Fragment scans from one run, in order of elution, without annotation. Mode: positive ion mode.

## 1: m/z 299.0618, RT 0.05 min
-----
73.0474:16.9
91.0579:18.1
225.0435:8.6
266.9991:17.7
267.9978:8.5
268.9747:14.3
283.0294:40.7
284.0303:24.3
285.0097:11.2
299.0619:100.0
-----

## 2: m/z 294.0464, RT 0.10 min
-----
73.0471:22.6
91.0578:31.9
149.0233:38.1
225.0429:61.5
269.0145:100.0
270.0144:17.4
271.0315:29.7
285.0095:32.4
286.0095:12.2
294.0459:13.9
-----

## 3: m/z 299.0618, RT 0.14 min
-----
73.0474:19.5
91.0577:17.6
225.0429:8.2
266.9999:15.6
267.9989:10.5
268.9745:13.6
283.0302:39.9
284.0304:21.4
285.0345:11.9
299.0620:100.0
-----

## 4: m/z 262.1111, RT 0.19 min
-----
57.0706:2.3
73.0475:51.1
91.0580:57.2
116.0534:2.6
218.2319:2.4
221.0839:9.6
239.0950:100.0
240.0953:15.4
241.0913:6.3
246.7714:2.4
-----

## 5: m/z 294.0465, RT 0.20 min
-----
73.0474:26.1
91.0579:34.0
149.0236:43.0
225.0432:77.9
268.9792:15.6
269.0145:100.0
270.0152:19.3
271.0322:30.9
285.0102:45.1
286.0092:16.4
-----

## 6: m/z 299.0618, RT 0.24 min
-----
73.0475:17.5
91.0579:17.4
225.0432:10.7
266.9997:13.8
267.9990:11.0
268.9794:12.8
283.0300:39.4
284.0302:26.3
285.0307:9.2
299.0620:100.0
-----

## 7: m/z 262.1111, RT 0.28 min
-----
73.0474:48.2
91.0579:54.2
167.0554:3.5
217.9210:10.1
221.0840:9.5
225.0432:2.9
239.0666:3.1
239.0950:100.0
240.0962:17.4
241.0921:4.3
-----

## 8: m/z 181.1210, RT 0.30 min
-----
113.9640:33.9
116.9665:76.7
130.9820:20.0
131.9743:16.7
139.9823:100.0
155.9748:46.4
156.9975:21.4
158.9770:18.2
174.9852:28.1
177.9565:25.2
-----

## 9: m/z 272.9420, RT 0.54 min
-----
68.0502:18.2
90.9772:36.7
159.0619:18.6
167.0664:29.2
169.0585:66.1
185.0770:64.1
186.0787:18.2
221.9308:19.1
254.1118:45.4
271.1374:100.0
-----

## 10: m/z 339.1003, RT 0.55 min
-----
90.9772:100.0
204.9568:14.5
209.0382:99.3
210.0402:17.8
227.0493:48.1
237.0335:15.3
250.0656:53.7
251.0665:17.0
251.0952:12.7
293.1078:57.0
-----

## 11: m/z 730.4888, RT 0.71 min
-----
74.0970:100.0
75.1004:3.2
147.1857:13.7
183.1624:93.6
184.1657:7.0
185.1594:20.1
292.2287:4.6
294.2244:2.9
401.2924:2.2
403.2920:2.9
-----

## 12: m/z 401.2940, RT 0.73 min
-----
61.0112:9.3
74.0971:100.0
78.0138:10.7
79.0217:8.3
147.1855:5.9
160.0571:3.7
183.1619:6.7
222.2534:6.4
305.0745:6.7
323.9089:20.3
-----

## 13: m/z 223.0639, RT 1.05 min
-----
61.0113:14.4
62.0192:100.0
71.9299:12.5
73.0475:21.8
91.0582:27.8
150.9511:17.7
155.9751:14.1
190.9852:19.0
192.9646:37.4
223.0635:20.1
-----

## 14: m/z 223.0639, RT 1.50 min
-----
62.0192:37.3
73.0473:40.2
91.0582:48.8
155.9744:20.2
174.9539:27.5
190.9853:51.3
192.9648:100.0
196.9041:15.8
199.9854:17.1
223.0638:31.0
-----

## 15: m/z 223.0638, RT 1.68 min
-----
62.0192:28.6
73.0474:30.8
91.0580:34.2
155.9752:26.2
172.9745:14.8
174.9539:19.7
190.9855:40.6
192.9647:100.0
199.9855:19.3
223.0640:24.0
-----

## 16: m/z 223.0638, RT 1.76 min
-----
62.0192:31.3
73.0475:49.6
91.0580:48.2
155.9745:29.5
172.9748:21.3
174.9536:29.5
176.9694:22.6
190.9860:50.8
192.9646:100.0
223.0632:26.5
-----

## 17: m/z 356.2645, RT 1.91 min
-----
73.0475:12.1
74.0971:100.0
91.0579:18.3
228.2652:3.7
285.0111:6.8
310.6838:3.2
-----

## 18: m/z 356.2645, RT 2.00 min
-----
57.0706:8.6
73.0475:10.3
74.0970:100.0
75.1008:3.5
87.0684:3.8
91.0581:18.4
149.1648:4.0
244.2356:3.7
280.9253:4.7
285.0088:9.2
-----

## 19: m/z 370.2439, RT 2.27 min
-----
57.0706:10.9
73.0473:15.6
74.0971:100.0
89.0600:6.9
91.0579:25.9
167.0559:5.0
170.8915:4.7
285.0095:11.2
320.8837:11.2
-----

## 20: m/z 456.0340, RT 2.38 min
-----
106.0655:100.0
107.0689:6.6
174.0369:8.4
204.0134:34.0
217.9625:9.1
217.9886:14.8
271.0007:10.3
289.0122:15.8
366.0355:6.8
367.0256:6.9
-----

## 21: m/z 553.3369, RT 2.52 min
-----
57.0707:4.0
74.0971:100.0
90.0140:3.6
133.0876:4.5
154.8282:3.9
172.1260:3.7
220.9961:7.7
312.0323:3.8
327.2013:12.4
400.2914:17.4
-----

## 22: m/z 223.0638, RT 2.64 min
-----
73.0473:31.2
91.0581:48.4
155.9747:46.0
158.9768:21.8
174.9534:27.1
177.9559:25.3
190.9851:50.7
192.9644:100.0
200.9728:24.5
223.0639:32.4
-----

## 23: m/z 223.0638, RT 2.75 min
-----
73.0474:39.1
91.0581:43.8
155.9746:37.9
174.9538:31.9
190.9848:57.5
192.9642:100.0
200.9720:31.9
218.0739:22.9
218.0996:26.3
223.0636:27.7
-----

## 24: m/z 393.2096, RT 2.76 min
-----
74.0968:15.0
393.2093:100.0
-----

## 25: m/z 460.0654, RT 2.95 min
-----
66.9386:6.0
74.0971:100.0
106.0653:13.3
283.0009:7.2
341.9579:6.2
368.0540:21.4
382.0341:9.5
-----

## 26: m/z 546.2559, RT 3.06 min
-----
74.0971:4.5
94.0901:4.7
217.2511:27.3
242.2996:5.1
269.2148:4.6
280.0790:4.4
303.3405:7.4
393.2093:100.0
394.2130:13.3
542.6065:5.6
-----

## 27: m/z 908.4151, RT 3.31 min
-----
77.0749:2.8
208.0583:8.9
274.1418:10.7
304.0816:2.9
318.1311:100.0
319.1337:17.3
336.1423:6.4
481.4614:2.8
-----

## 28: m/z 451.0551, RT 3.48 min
-----
218.1867:36.4
301.0289:14.1
314.9929:14.7
350.0605:16.3
354.0552:31.3
384.0498:47.3
393.2091:100.0
394.2122:18.2
402.0595:34.1
416.0369:19.1
-----

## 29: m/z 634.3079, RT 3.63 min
-----
53.4724:2.7
217.6179:10.3
481.2618:100.0
482.2651:17.6
483.2653:2.7
-----

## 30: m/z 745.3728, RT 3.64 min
-----
144.0809:30.5
145.0845:2.2
212.1282:17.0
224.1282:2.8
355.2015:100.0
356.2048:16.6
-----

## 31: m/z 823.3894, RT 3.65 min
-----
144.0809:28.5
145.0843:3.2
212.1282:16.0
218.0846:4.4
224.1289:2.3
303.3335:2.0
355.2016:100.0
356.2052:19.5
-----

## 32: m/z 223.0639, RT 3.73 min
-----
73.0475:46.7
91.0578:63.3
144.9974:33.6
155.9748:100.0
156.9829:33.7
158.9772:33.8
177.9562:59.4
192.9639:30.4
200.9723:68.6
216.8917:30.0
-----

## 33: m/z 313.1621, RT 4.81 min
-----
57.0703:3.3
74.0971:29.7
218.0501:10.6
225.7851:2.6
241.1051:4.6
280.3080:3.0
287.0706:9.8
303.3402:3.3
313.1622:100.0
-----

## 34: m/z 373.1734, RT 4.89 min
-----
74.0971:5.9
222.0247:7.5
234.0250:9.8
248.0036:9.8
262.0193:14.6
280.0295:23.7
332.1468:100.0
333.1487:18.4
350.1577:6.5
373.1722:5.4
-----

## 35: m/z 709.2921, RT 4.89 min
-----
62.9824:14.0
90.9771:100.0
111.0093:3.2
212.0288:16.1
244.0558:87.2
245.0587:9.8
332.1468:50.2
333.1492:6.2
354.1280:7.3
400.1329:4.9
-----

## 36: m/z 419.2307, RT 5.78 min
-----
57.0706:23.8
71.0862:29.2
74.0971:100.0
75.1003:3.7
85.1017:14.2
149.0235:23.4
150.0266:2.6
218.0585:2.1
346.1410:5.7
-----

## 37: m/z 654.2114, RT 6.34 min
-----
248.0946:38.4
299.0180:52.4
300.0242:31.0
301.0150:97.2
302.0223:47.3
303.0307:22.4
327.0128:47.8
329.0107:100.0
344.0381:37.6
346.0372:82.1
-----

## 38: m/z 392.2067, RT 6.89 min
-----
57.0706:9.5
69.0341:5.8
74.0970:100.0
75.1003:3.9
165.0547:12.5
181.0496:22.1
182.0531:2.2
251.0914:10.7
319.1177:18.0
320.1208:3.5
-----

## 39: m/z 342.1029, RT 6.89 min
-----
69.0341:100.0
70.0374:7.7
111.0445:12.5
231.0241:8.1
256.0448:6.5
257.0389:75.0
258.0425:9.6
269.0388:5.3
299.0497:19.4
342.1031:7.5
-----

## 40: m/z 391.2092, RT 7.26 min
-----
74.0970:41.6
90.9770:9.4
303.3412:9.5
352.3008:5.3
389.2549:6.7
391.2088:100.0
-----

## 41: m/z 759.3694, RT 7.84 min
-----
217.7482:25.7
233.0894:11.7
248.1383:13.2
303.3154:7.7
405.2110:54.2
572.2793:8.8
602.2955:14.1
729.3582:10.6
757.3505:9.3
759.3709:100.0
-----

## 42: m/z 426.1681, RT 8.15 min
-----
57.0706:8.7
74.0970:100.0
75.1002:4.1
217.9689:4.6
255.0418:33.3
256.0442:4.2
257.0393:4.8
335.0688:4.5
353.0785:12.7
354.0812:2.0
-----

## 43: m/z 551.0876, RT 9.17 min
-----
74.0970:17.6
90.9773:3.6
93.8671:2.9
140.0685:34.4
245.8705:3.3
303.3369:3.2
365.0862:4.7
365.1381:100.0
366.1414:18.9
549.3729:14.0
-----

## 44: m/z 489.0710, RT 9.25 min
-----
57.0706:6.9
74.0971:100.0
75.1003:9.9
89.0601:2.9
91.0580:3.7
119.0859:14.2
135.0802:3.4
303.3111:3.7
418.9942:3.3
489.0717:9.8
-----

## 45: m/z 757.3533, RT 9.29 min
-----
89.0602:11.9
128.8514:4.8
294.1441:8.2
303.3239:6.8
403.1929:7.7
405.2089:8.2
444.1895:27.0
646.2820:11.8
755.3325:23.3
757.3474:100.0
-----

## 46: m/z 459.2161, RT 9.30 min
-----
50.9121:0.8
51.0228:3.8
51.0258:0.9
74.0970:3.4
218.0591:1.3
329.1531:1.0
459.2163:100.0
-----

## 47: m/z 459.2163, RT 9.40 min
-----
51.0228:3.8
51.0257:1.4
57.0705:1.8
74.0971:20.7
75.1003:0.9
105.0336:1.4
303.3281:1.2
364.2262:0.8
457.3128:2.3
459.2164:100.0
-----

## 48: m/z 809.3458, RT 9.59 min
-----
294.1426:10.5
405.2105:19.2
427.1940:6.5
474.1952:11.1
584.2839:17.2
585.2905:6.3
630.2887:13.0
741.3586:100.0
742.3616:34.4
743.3611:6.3
-----

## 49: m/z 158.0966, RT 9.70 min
-----
55.9351:27.8
74.9382:38.9
76.9336:16.0
90.9772:21.0
115.9644:78.9
117.9599:34.2
128.9510:21.2
133.9749:34.8
146.9615:19.1
158.0966:100.0
-----

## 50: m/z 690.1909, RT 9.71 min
-----
74.0970:6.7
89.0601:2.9
303.3194:2.1
382.0163:100.0
382.0749:2.3
383.0183:15.1
384.0143:48.6
-----

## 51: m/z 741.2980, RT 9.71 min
-----
74.0971:17.4
220.1000:74.7
299.0179:56.3
301.0153:32.7
343.0078:100.0
345.0061:48.5
361.0190:19.5
405.2104:20.8
474.2077:14.8
630.2891:24.4
-----

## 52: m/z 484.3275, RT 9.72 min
-----
57.0706:10.8
71.0862:6.1
74.0971:100.0
75.1004:4.5
85.1021:3.9
89.0604:16.3
90.9772:61.4
133.0861:5.2
417.1313:38.3
418.1329:7.4
-----

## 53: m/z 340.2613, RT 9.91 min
-----
57.0706:16.0
73.0476:8.4
74.0971:100.0
81.0706:5.5
91.0580:11.8
95.0163:4.5
95.0861:6.2
98.9846:20.1
107.0859:4.6
155.0470:4.2
-----

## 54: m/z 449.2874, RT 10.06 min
-----
57.0705:6.0
74.0971:42.6
89.0598:4.3
90.9769:6.8
188.8993:3.5
260.9440:3.6
313.1753:5.1
315.1894:12.3
447.2851:4.1
449.2871:100.0
-----

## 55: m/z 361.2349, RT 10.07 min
-----
74.0970:17.6
90.9772:66.7
158.9641:21.7
318.0885:28.3
319.0954:20.0
333.1121:86.1
334.1155:16.2
346.0838:14.9
347.0912:95.3
361.2348:100.0
-----

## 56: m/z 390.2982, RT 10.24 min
-----
57.0705:1.3
74.0971:9.6
89.0602:1.0
90.9773:1.0
122.1306:0.9
184.8891:11.8
185.8889:1.3
252.8778:2.3
388.2825:5.2
390.2991:100.0
-----

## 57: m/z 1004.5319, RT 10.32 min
-----
174.0504:20.3
209.0422:18.2
213.0373:17.7
214.0452:23.2
397.2351:35.4
409.2349:33.5
429.2611:28.0
636.3116:25.1
936.5451:100.0
937.5476:45.9
-----

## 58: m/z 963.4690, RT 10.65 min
-----
90.9771:3.8
183.0628:6.9
240.1119:4.9
327.1918:5.9
449.2514:7.1
751.4023:12.5
752.4038:4.7
895.4818:100.0
896.4852:41.9
897.4875:10.6
-----

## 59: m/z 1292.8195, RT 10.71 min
-----
1084.7471:11.3
1085.7510:6.6
1112.7424:25.0
1113.7461:13.8
1134.7242:40.5
1135.7285:23.5
1206.8187:6.9
1224.8319:100.0
1225.8336:62.5
1226.8358:18.6
-----

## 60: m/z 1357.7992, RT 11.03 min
-----
447.2716:11.0
465.2821:9.4
487.3032:4.2
567.3657:3.9
643.3819:3.3
661.3920:41.7
662.3956:12.8
679.4024:100.0
680.4058:30.6
681.4084:4.0
-----

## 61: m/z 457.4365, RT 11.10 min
-----
57.0706:11.1
74.0971:100.0
75.1003:3.5
171.0143:6.2
197.0669:2.5
345.1610:2.4
401.2243:3.8
-----

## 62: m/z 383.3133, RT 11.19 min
-----
57.0707:13.4
59.0499:9.8
69.0706:5.2
74.0970:100.0
75.0876:4.0
95.0861:5.5
100.0766:4.2
109.1020:4.4
249.9867:4.1
383.3157:91.5
-----

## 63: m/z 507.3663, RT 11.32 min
-----
57.0706:12.4
64.9781:2.1
71.0863:3.6
74.0971:100.0
75.1005:2.4
89.0606:4.1
195.0994:4.0
303.3134:2.1
507.3668:28.0
-----

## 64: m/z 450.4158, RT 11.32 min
-----
57.0706:10.7
64.9780:3.4
74.0971:100.0
75.1003:4.4
89.0604:6.3
133.0870:2.8
220.2355:3.5
369.2985:10.9
370.2997:2.1
-----

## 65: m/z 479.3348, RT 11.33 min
-----
57.0706:14.5
64.9781:4.7
71.0861:2.6
74.0971:100.0
75.1004:3.5
89.0602:6.2
263.1616:2.6
307.1878:5.8
325.2732:4.0
479.3339:6.3
-----

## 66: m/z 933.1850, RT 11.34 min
-----
71.0862:1.4
73.0474:2.2
74.0970:3.2
89.0605:1.9
91.0580:3.1
95.0861:1.5
103.9067:2.2
109.1020:1.6
711.9957:1.4
933.1848:100.0
-----

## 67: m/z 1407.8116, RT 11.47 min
-----
479.2980:2.6
697.3904:10.3
698.3931:2.9
715.3999:100.0
716.4034:30.8
717.4062:3.6
-----

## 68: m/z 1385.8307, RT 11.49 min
-----
461.2875:10.2
479.2982:8.3
501.3185:3.8
581.3812:3.2
657.3968:2.8
675.4080:38.5
676.4114:13.3
693.4183:100.0
694.4218:32.6
695.4248:4.5
-----

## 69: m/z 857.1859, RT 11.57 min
-----
64.9780:6.1
74.0971:16.6
85.0764:23.0
90.9771:11.9
91.0576:5.6
346.0276:5.8
365.9945:5.7
367.0035:10.2
790.2358:5.7
857.1875:100.0
-----

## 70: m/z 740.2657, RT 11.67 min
-----
74.0970:90.7
90.9772:65.5
129.9875:66.7
265.9624:66.1
317.0274:65.8
318.0345:84.0
439.0988:65.9
680.2445:91.6
681.2505:100.0
740.2657:78.3
-----

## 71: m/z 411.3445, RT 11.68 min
-----
64.9781:2.5
74.0972:10.9
90.9776:1.5
99.9077:1.5
199.0989:1.6
218.2474:3.1
218.2713:2.8
344.0629:1.5
371.1624:6.7
411.3454:100.0
-----

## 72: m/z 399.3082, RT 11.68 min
-----
57.0705:7.0
64.9781:6.5
73.0287:3.0
74.0970:36.0
129.9874:2.6
136.0693:2.8
280.9931:2.7
311.2971:11.1
397.3311:5.7
399.3091:100.0
-----

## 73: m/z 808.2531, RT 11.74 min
-----
90.9771:47.8
129.9879:54.9
226.9514:42.6
265.9626:50.3
318.0360:68.5
468.1027:54.9
680.2482:70.0
681.2516:63.7
740.2655:100.0
741.2686:44.7
-----

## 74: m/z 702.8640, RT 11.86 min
-----
64.9780:3.8
74.0972:3.9
89.0602:3.1
90.9772:69.8
158.9642:61.1
159.9980:4.2
226.9516:100.0
227.9561:2.5
294.9382:2.8
362.9267:5.7
-----

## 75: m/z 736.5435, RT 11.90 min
-----
57.0706:13.7
64.9782:4.0
74.0970:100.0
75.1004:3.3
90.9771:10.4
158.9642:7.5
226.9517:9.6
439.2060:4.3
495.2664:6.2
551.3297:4.5
-----

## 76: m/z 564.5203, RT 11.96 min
-----
57.0707:5.3
64.9781:9.4
74.0971:51.4
75.1004:2.9
90.9772:100.0
158.9642:73.5
226.9517:88.3
282.2798:4.6
310.3087:5.8
-----

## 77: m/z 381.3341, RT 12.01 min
-----
62.9824:5.7
64.9779:11.3
74.0971:31.2
89.0602:6.2
90.9771:17.8
107.9670:9.8
126.9676:4.0
303.3050:4.3
303.3393:9.9
381.3337:100.0
-----

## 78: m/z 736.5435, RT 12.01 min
-----
57.0706:14.5
64.9781:9.4
74.0971:100.0
75.1005:3.9
90.9772:24.3
158.9642:14.2
226.9519:21.9
439.2037:4.6
495.2653:6.6
551.3284:3.5
-----

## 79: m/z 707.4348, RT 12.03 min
-----
64.9781:18.4
74.0971:13.5
90.9770:18.1
129.9873:8.1
475.3052:13.9
493.3114:14.5
675.4060:13.9
689.4235:54.1
690.4243:17.8
707.4293:100.0
-----

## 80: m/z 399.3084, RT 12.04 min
-----
57.0706:4.2
64.9780:5.8
74.0970:37.7
87.1105:2.0
128.9532:3.7
217.7612:4.1
303.3235:2.7
311.2946:7.8
399.3089:100.0
-----

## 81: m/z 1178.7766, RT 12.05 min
-----
90.9772:27.1
158.9643:40.9
159.9990:2.7
226.9516:100.0
227.9553:3.8
294.9403:4.3
362.9262:27.7
430.9137:28.6
498.8996:6.8
566.8865:3.2
-----

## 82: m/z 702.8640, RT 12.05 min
-----
64.9781:3.0
74.0971:3.0
90.9771:70.3
158.9642:60.3
159.9981:3.4
226.9515:100.0
227.9548:3.0
294.9381:2.9
362.9260:5.9
-----

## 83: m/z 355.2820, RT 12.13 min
-----
62.9824:6.4
64.9780:9.4
73.0473:4.4
74.0970:27.9
82.9452:5.6
90.9770:11.3
91.0580:5.1
285.0094:3.9
288.1537:6.2
355.2827:100.0
-----

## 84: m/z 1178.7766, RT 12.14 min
-----
90.9771:26.0
158.9642:34.1
159.9986:2.7
226.9516:100.0
227.9546:2.2
294.9390:4.8
362.9261:27.9
430.9136:25.8
498.9022:6.4
566.8865:3.9
-----

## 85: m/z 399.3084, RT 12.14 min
-----
57.0705:2.6
62.9824:3.4
64.9780:7.5
74.0971:30.8
128.9540:2.5
303.3071:5.0
303.3484:6.4
311.2945:7.3
355.2107:2.4
399.3088:100.0
-----

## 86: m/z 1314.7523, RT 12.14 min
-----
90.9772:18.7
158.9643:33.5
159.9982:3.9
226.9516:100.0
294.9378:6.9
362.9262:28.1
430.9136:33.5
498.9013:10.6
566.8864:7.5
634.8751:3.2
-----

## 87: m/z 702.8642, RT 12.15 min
-----
64.9780:2.6
74.0970:2.8
90.9772:69.6
158.9642:61.3
159.9981:3.2
226.9516:100.0
227.9553:2.7
294.9391:2.4
362.9261:5.5
-----

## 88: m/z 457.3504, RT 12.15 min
-----
64.9781:6.7
74.0971:16.8
90.9771:6.8
155.0190:3.4
171.0143:13.3
184.8893:11.4
184.9789:6.3
197.0661:5.3
252.9675:4.4
457.3470:100.0
-----

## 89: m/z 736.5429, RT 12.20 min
-----
57.0706:10.2
64.9781:10.6
74.0970:100.0
90.9772:30.1
158.9641:19.2
226.9515:26.4
383.1409:3.6
439.2022:5.0
495.2643:6.8
551.3295:3.5
-----

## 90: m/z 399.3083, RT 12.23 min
-----
62.9822:2.8
64.9780:8.2
74.0971:24.9
128.9538:4.4
129.9880:2.2
303.3121:8.1
303.3546:3.9
311.2951:5.6
355.2104:2.8
399.3089:100.0
-----

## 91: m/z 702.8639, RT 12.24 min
-----
90.9772:66.8
158.9642:61.4
159.9981:3.0
226.9515:100.0
227.9551:2.9
294.9390:2.5
362.9264:5.3
-----

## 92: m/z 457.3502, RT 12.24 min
-----
64.9782:7.3
74.0970:21.1
90.9773:6.1
155.0195:3.4
171.0152:11.3
184.8894:10.2
184.9799:5.8
217.7589:13.6
252.8768:4.0
457.3488:100.0
-----

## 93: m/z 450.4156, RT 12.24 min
-----
57.0706:8.9
64.9781:10.4
74.0971:100.0
75.1005:4.0
89.0602:4.4
90.9770:10.1
148.9255:4.1
158.9643:2.6
303.3093:4.7
303.3495:4.5
-----

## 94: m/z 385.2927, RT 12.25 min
-----
57.0704:3.0
64.9780:6.7
74.0971:28.8
317.1374:2.4
385.2929:100.0
-----

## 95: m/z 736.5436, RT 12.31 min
-----
57.0706:11.1
64.9781:7.5
74.0971:100.0
90.9772:32.9
158.9643:23.1
190.9708:3.0
226.9518:32.2
439.2016:4.9
495.2670:7.1
551.3285:3.0
-----

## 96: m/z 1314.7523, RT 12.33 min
-----
90.9772:18.5
158.9641:29.9
226.9516:100.0
227.9546:3.4
294.9387:6.7
362.9263:26.7
430.9140:31.4
498.9013:12.1
566.8898:8.3
634.8740:2.2
-----

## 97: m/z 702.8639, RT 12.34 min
-----
74.0971:2.1
90.9771:66.7
158.9641:60.1
159.9982:3.4
226.9515:100.0
227.9550:3.1
294.9389:3.2
362.9260:6.4
-----

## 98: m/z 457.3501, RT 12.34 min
-----
64.9779:7.6
74.0970:14.6
90.9769:7.0
171.0140:11.9
184.8892:11.3
184.9803:3.5
197.0651:4.3
252.9660:4.4
315.1573:3.4
457.3474:100.0
-----

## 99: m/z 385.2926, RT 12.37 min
-----
57.0703:2.4
62.9825:5.2
64.9781:12.0
74.0971:26.3
276.2639:2.5
385.2928:100.0
-----

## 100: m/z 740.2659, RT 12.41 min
-----
74.0971:53.8
90.9771:92.6
129.9879:95.4
158.9642:72.4
226.9518:81.2
265.9621:100.0
317.0263:43.1
318.0350:60.3
680.2459:49.0
681.2524:51.8
-----

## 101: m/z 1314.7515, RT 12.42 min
-----
90.9771:19.2
158.9642:33.6
218.2691:3.3
226.9516:100.0
227.9540:2.4
294.9390:5.5
362.9262:30.1
430.9140:32.8
498.9033:10.9
566.8907:7.9
-----

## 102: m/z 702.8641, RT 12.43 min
-----
90.9772:64.2
158.9642:58.8
159.9982:3.0
226.9516:100.0
227.9553:3.1
294.9387:2.8
362.9264:5.4
-----

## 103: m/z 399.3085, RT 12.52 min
-----
57.0706:3.0
64.9781:4.3
74.0971:18.4
90.9768:2.2
128.9529:1.9
129.9877:1.8
167.2106:1.9
303.3288:9.8
311.2949:4.3
399.3088:100.0
-----

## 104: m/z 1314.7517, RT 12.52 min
-----
90.9772:20.0
158.9642:30.3
226.9516:100.0
294.9391:6.6
303.3217:3.9
362.9261:30.7
430.9137:32.2
498.9007:12.3
566.8885:8.1
634.8717:3.6
-----

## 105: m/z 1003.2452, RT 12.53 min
-----
73.0475:3.5
90.9771:7.6
91.0579:4.9
158.9644:4.4
226.9520:8.9
285.0093:2.0
299.0637:2.4
303.3353:2.6
355.0727:1.9
1003.2441:100.0
-----

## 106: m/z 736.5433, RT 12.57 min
-----
57.0705:10.8
64.9782:6.1
74.0970:100.0
90.9772:53.8
158.9643:34.0
190.9704:3.8
226.9517:45.5
383.1391:3.4
495.2663:7.0
551.3307:3.3
-----

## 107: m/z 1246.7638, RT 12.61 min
-----
90.9772:21.4
158.9642:31.7
159.9980:2.3
226.9516:100.0
227.9546:2.4
294.9388:7.0
362.9262:28.7
430.9142:31.6
498.9010:8.3
566.8892:4.9
-----

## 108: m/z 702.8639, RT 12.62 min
-----
90.9772:71.2
158.9642:62.3
159.9981:2.9
226.9515:100.0
227.9551:2.5
294.9395:3.1
362.9262:5.1
-----

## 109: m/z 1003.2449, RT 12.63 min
-----
73.0474:5.1
74.0972:3.2
90.9772:12.9
91.0579:8.5
158.9644:10.8
167.0555:2.8
226.9516:13.3
287.0075:2.8
300.0630:2.8
1003.2445:100.0
-----

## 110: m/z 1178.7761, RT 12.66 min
-----
90.9772:25.4
158.9642:36.1
226.9516:100.0
227.9543:3.1
294.9390:6.0
362.9262:27.7
430.9138:25.1
498.9021:7.9
566.8893:3.7
-----

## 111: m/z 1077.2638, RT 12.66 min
-----
90.9772:32.2
91.0578:5.4
158.9642:28.2
159.9988:4.0
220.2178:3.9
226.9516:69.5
294.9408:3.6
362.9261:15.4
430.9141:11.5
1077.2623:100.0
-----

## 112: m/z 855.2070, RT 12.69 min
-----
64.9783:5.8
74.0971:11.3
90.9772:28.7
106.9511:5.9
107.9671:5.2
158.9641:22.3
226.9513:38.5
242.9261:7.3
362.9288:6.1
855.2065:100.0
-----

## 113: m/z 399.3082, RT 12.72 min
-----
57.0706:2.7
62.9824:3.2
64.9781:5.4
73.0459:1.8
74.0970:18.1
128.9538:2.0
129.9882:2.0
274.9073:1.9
311.2927:2.3
399.3092:100.0
-----

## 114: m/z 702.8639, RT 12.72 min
-----
90.9771:64.6
158.9642:57.0
159.9984:2.3
226.9515:100.0
227.9550:3.1
294.9386:3.1
362.9262:6.2
-----

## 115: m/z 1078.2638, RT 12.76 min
-----
90.9771:54.2
158.9642:48.0
159.9983:5.5
219.7992:4.6
226.9516:100.0
294.9391:5.4
362.9269:20.7
430.9137:16.5
498.9040:6.0
1078.2643:81.1
-----

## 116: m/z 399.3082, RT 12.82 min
-----
57.0705:2.8
62.9823:2.3
64.9781:4.4
74.0971:16.3
169.0722:2.1
240.0961:2.2
303.3126:5.2
311.2939:4.6
397.3308:2.6
399.3097:100.0
-----

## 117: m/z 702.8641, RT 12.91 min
-----
90.9772:70.8
158.9642:61.7
159.9983:2.4
226.9515:100.0
227.9549:2.9
294.9388:3.2
362.9260:5.3
-----

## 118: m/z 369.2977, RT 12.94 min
-----
57.0709:4.6
62.9825:5.0
64.9782:11.5
74.0971:26.5
162.8348:3.6
306.1133:4.3
369.3000:100.0
-----

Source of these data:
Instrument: Q Exactive HF
Preparation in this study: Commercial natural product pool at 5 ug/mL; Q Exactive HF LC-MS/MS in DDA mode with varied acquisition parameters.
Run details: method: DDA, isolation window setting 4; dose: 5 ug/mL; material: commercial natural products pool
Dataset: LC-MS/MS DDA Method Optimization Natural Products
